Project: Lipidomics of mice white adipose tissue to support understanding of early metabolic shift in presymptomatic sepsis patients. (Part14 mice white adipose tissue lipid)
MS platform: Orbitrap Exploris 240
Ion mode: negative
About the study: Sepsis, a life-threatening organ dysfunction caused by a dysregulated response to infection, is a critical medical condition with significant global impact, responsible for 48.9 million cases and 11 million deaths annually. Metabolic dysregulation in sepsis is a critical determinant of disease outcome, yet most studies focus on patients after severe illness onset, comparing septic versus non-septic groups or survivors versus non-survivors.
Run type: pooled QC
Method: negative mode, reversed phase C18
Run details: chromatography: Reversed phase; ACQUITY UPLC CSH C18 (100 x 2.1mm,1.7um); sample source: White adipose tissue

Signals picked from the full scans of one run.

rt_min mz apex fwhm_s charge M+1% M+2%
2.24 1043.172 5.7e6 3 1 86 79
2.25 635.075 7.0e6 3 1 46 23
2.25 299.026 6.4e6 5 - - -
2.25 557.059 5.2e6 3 1 44 59
2.25 666.005 3.5e6 3 1 62 40
2.27 637.050 4.5e6 4 1 47 35
2.28 671.099 3.2e7 4 1 62 49
2.29 651.104 4.4e6 5 1 51 18
2.29 787.064 3.5e6 3 1 65 53
2.30 447.064 1.3e7 5 1 39 24
2.30 653.080 5.7e6 3 1 52 37
2.30 682.034 3.7e6 4 1 35 30
2.30 672.005 3.5e6 3 1 52 70
2.34 606.038 6.8e6 6 1 43 33
2.35 577.085 2.9e7 4 1 44 29
2.35 596.009 1.1e7 4 1 45 64
2.35 585.980 5.6e6 3 - - -
2.35 587.978 4.1e6 3 - - -
2.35 575.109 3.9e6 5 1 51 -
2.36 923.238 1.8e7 5 1 76 81
2.36 976.150 1.3e7 3 1 81 75
2.37 461.116 1.2e9 5 1 45 27
2.37 507.121 5.8e8 7 1 46 28
2.37 465.110 3.0e7 5 1 22 5
2.37 202.079 2.3e7 6 1 12 -
2.37 497.093 1.1e7 6 1 41 65
2.37 203.087 7.6e6 6 - - -
2.37 417.072 6.6e6 6 1 37 22
2.38 371.065 5.2e6 5 1 30 22
2.38 203.074 3.5e6 5 - - -
2.42 567.088 1.5e7 4 1 53 31
2.42 521.083 4.2e6 5 1 50 28
2.43 671.099 8.4e7 4 1 63 49
2.43 717.104 5.1e7 4 1 59 45
2.43 389.076 1.8e7 7 1 29 19
2.44 373.045 4.8e6 5 1 23 16
2.44 445.084 4.2e6 4 1 41 -
2.48 623.090 4.1e6 4 1 48 29
2.50 577.084 4.0e6 7 1 46 28
2.62 607.059 4.7e6 5 1 43 30
2.68 671.099 5.3e6 4 1 63 48
2.82 651.104 5.3e6 6 1 52 36
2.82 670.028 4.8e6 6 1 55 66
2.82 680.057 3.7e6 5 1 57 39
2.89 744.047 6.7e6 10 - - -
2.90 726.123 1.3e7 10 - - -
2.94 297.047 3.5e7 5 - - -
2.94 299.043 5.6e6 5 1 15 -
2.94 645.130 5.6e6 10 1 58 -
2.95 313.078 3.8e8 5 1 25 14
2.95 655.159 1.8e8 5 1 59 44
2.95 239.060 6.9e7 5 - - -
2.95 223.028 3.4e7 5 - - -
2.95 387.097 2.7e7 5 1 32 18
2.95 202.079 9.7e6 5 1 9 -
2.95 240.059 9.4e6 5 1 10 7
2.95 298.046 7.7e6 5 - - -
2.95 241.056 6.3e6 5 - - -
2.95 681.155 5.5e6 5 1 60 38
2.95 224.027 5.0e6 5 1 9 -
2.95 709.077 4.0e6 7 1 61 40
2.97 1272.225 7.2e6 8 1 110 -
2.97 647.128 4.0e6 10 1 49 27
2.99 745.117 5.5e6 6 1 67 55
3.00 725.122 2.1e7 10 - - -
3.00 727.121 8.8e6 10 1 48 18
3.00 746.045 4.9e6 10 - - -
3.00 745.048 4.0e6 10 - - -
3.01 754.076 6.1e6 10 1 62 44
3.03 595.101 3.1e7 4 1 60 40
3.04 505.051 3.6e6 5 1 46 28
3.12 725.122 6.7e6 3 1 57 43
3.14 745.118 9.1e6 3 1 68 51
3.14 655.068 5.5e6 4 1 58 47
3.17 723.595 4.3e7 3 1 44 12
3.17 722.598 9.6e6 3 - - -
3.17 325.184 5.1e6 4 1 20 5
3.17 311.169 4.6e6 4 1 19 5
3.20 671.099 3.0e7 5 1 63 48
3.21 641.107 5.2e7 3 1 56 42
3.21 373.045 1.3e7 7 1 28 19
3.21 597.079 3.9e6 4 1 50 31
3.25 725.125 9.7e6 5 1 66 38
3.25 647.109 9.2e6 4 1 59 70
3.25 710.049 4.7e6 3 1 53 43
3.25 674.128 4.1e6 4 1 61 38
3.26 521.082 1.7e8 4 1 47 32
3.26 611.132 6.0e7 4 1 56 42
3.26 581.140 4.1e7 8 1 50 37
3.26 657.137 2.1e7 4 1 56 41
3.26 567.088 8.0e6 5 1 53 29
3.26 1223.272 7.4e6 3 1 109 108
3.26 700.020 5.1e6 3 1 51 68
3.26 681.096 4.7e6 3 1 64 40
3.26 593.122 3.6e6 5 1 45 26
3.26 463.095 3.6e6 5 1 46 22
3.28 445.084 5.5e8 4 1 43 27
3.28 535.135 5.1e7 4 1 51 34
3.28 449.079 1.3e7 4 1 24 -
3.28 202.079 8.9e6 5 1 14 -
3.28 571.111 8.1e6 5 1 49 65
3.28 491.090 4.1e6 4 1 38 19
3.28 1124.188 3.8e6 3 1 83 91
3.28 461.116 3.8e6 5 1 48 -
3.29 651.103 1.9e7 5 1 49 38
3.29 670.028 1.3e7 5 1 52 68
3.29 659.999 4.7e6 5 1 45 74
3.30 680.057 1.2e7 5 1 46 38
3.35 731.066 9.5e6 4 1 66 55
3.35 821.115 3.8e6 4 1 76 72
3.36 641.107 4.8e6 3 1 55 39
3.37 717.105 1.5e7 3 1 61 49
3.37 671.099 9.1e6 3 1 69 50
3.48 521.082 3.0e8 4 1 49 33
3.48 611.132 8.8e7 4 1 56 42
3.48 671.099 3.3e7 4 1 61 46
3.48 657.138 2.1e7 8 1 57 43
3.48 567.088 2.0e7 4 1 48 32
3.48 725.125 1.3e7 7 1 62 -
3.48 1276.184 1.2e7 4 1 110 -
3.48 647.109 9.9e6 5 1 56 71
3.48 202.079 7.4e6 4 1 13 -
3.48 593.122 6.6e6 4 1 55 26
3.49 727.097 1.5e7 6 1 65 44
3.49 674.128 7.2e6 5 1 57 42
3.49 737.994 6.0e6 7 1 48 49
3.49 735.996 5.2e6 7 1 58 -
3.50 746.025 1.1e7 7 1 59 77
3.50 756.054 9.5e6 6 1 58 48
3.54 707.076 5.3e6 4 1 62 82
3.54 785.092 4.6e6 4 1 63 49
3.54 717.105 4.3e6 4 1 71 52
3.54 759.987 4.3e6 3 1 61 75
3.55 741.062 5.2e6 3 1 69 50
3.59 681.078 4.9e6 3 1 52 37
3.64 621.111 3.5e6 4 1 48 30
3.73 800.142 9.6e6 16 - - -
3.76 729.178 4.7e8 5 1 65 52
3.76 313.078 2.7e8 5 1 23 13
3.76 239.060 1.8e8 5 - - -
3.76 387.097 1.0e8 5 1 33 18
3.76 223.028 7.2e7 5 - - -
3.76 240.059 2.2e7 5 1 9 6
3.76 241.056 1.7e7 5 - - -
3.76 719.149 1.1e7 6 1 60 71
3.76 202.079 1.1e7 5 1 12 -
3.76 224.027 1.0e7 5 1 9 -
3.76 755.174 9.1e6 5 1 62 57
3.76 225.025 6.7e6 5 - - -
3.76 298.047 4.7e6 5 - - -
3.77 297.047 2.2e7 5 - - -
3.77 1420.263 6.6e6 8 1 112 -
3.77 1458.239 6.1e6 6 1 87 64
3.77 1437.315 4.4e6 5 1 123 -
3.77 1456.240 4.0e6 5 1 99 -
3.77 802.140 3.5e6 16 1 56 17
3.79 447.064 8.0e6 5 1 39 23
3.80 519.103 4.8e7 4 1 45 30
3.80 357.014 5.1e6 5 1 23 19
3.81 669.120 1.1e7 4 1 61 42
3.81 801.140 7.0e6 17 - - -
3.85 799.141 1.3e7 16 - - -
3.86 818.065 6.6e6 14 1 67 76
3.86 828.095 4.8e6 12 1 66 53
3.86 810.034 4.0e6 19 1 63 48
3.86 808.037 3.5e6 20 1 69 -
3.89 595.101 2.6e7 5 1 55 41
3.90 784.068 6.6e6 4 1 66 49
3.90 774.039 5.6e6 4 1 72 81
3.90 755.115 4.7e6 4 1 65 54
3.97 715.126 1.0e7 5 1 63 48
4.04 671.099 8.3e6 4 1 62 47
4.05 595.101 1.1e8 5 1 56 43
4.05 641.107 7.9e6 5 1 58 39
4.05 803.104 7.0e6 5 1 75 62
4.05 731.066 6.7e6 4 1 67 51
4.05 505.051 5.7e6 5 1 47 32
4.05 721.127 5.5e6 5 1 62 72
4.05 784.068 5.3e6 6 1 60 51
4.05 667.141 3.9e6 5 1 56 39
4.06 685.151 4.6e6 6 1 62 47
4.06 748.146 3.8e6 6 1 63 51
4.12 655.159 9.1e6 7 1 54 42
4.13 818.065 6.1e6 5 1 67 82
4.13 828.094 4.9e6 5 1 69 51
4.14 223.028 1.1e7 5 - - -
4.14 297.047 6.6e6 5 - - -
4.14 431.032 5.5e6 4 1 36 20
4.14 521.082 3.8e6 4 1 50 34
4.16 745.118 7.4e6 4 1 73 58
4.17 519.103 4.9e6 5 1 46 27
4.18 739.156 9.1e6 5 1 58 43
4.18 758.080 4.5e6 5 1 58 68
4.19 803.104 4.3e6 5 1 72 62
4.28 799.141 5.6e6 5 - - -
4.28 818.066 4.9e6 5 1 72 86
4.37 916.007 4.2e6 8 1 60 46
4.37 914.009 3.6e6 8 1 72 -
4.39 905.113 4.8e6 8 1 71 59
4.42 803.105 1.1e7 6 1 75 67
